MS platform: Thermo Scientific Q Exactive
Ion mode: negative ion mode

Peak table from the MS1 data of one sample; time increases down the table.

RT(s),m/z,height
249,160.040,1.4e5
249,225.994,1.2e5
250,116.004,2.5e5
250,159.030,2.6e5
250,242.122,2.1e5
251,223.996,3.9e5
251,244.137,3.0e5
251,190.014,2.3e5
251,295.609,1.4e5
251,117.019,8.6e5
252,264.008,2.7e5
253,118.001,1.7e5
254,400.122,1.1e5
254,172.040,3.6e5
254,102.028,1.3e5
255,417.231,1.9e5
255,107.050,1.5e5
255,500.139,1.2e5
256,177.040,2.6e5
256,145.040,1.3e5
256,179.035,4.7e5
257,106.041,1.8e5
257,365.117,1.5e5
257,486.124,8.2e5
257,531.272,1.8e5
257,333.091,1.6e5
257,167.035,1.3e5
257,202.090,6.4e5
257,422.162,6.0e5
257,200.050,1.1e5
258,143.107,8.7e5
258,148.040,4.1e5
258,381.192,2.1e5
258,423.166,1.8e5
258,429.337,1.3e5
259,512.268,7.5e5
259,507.272,3.9e5
259,129.092,3.7e5
259,509.288,1.4e5
259,224.007,1.2e5
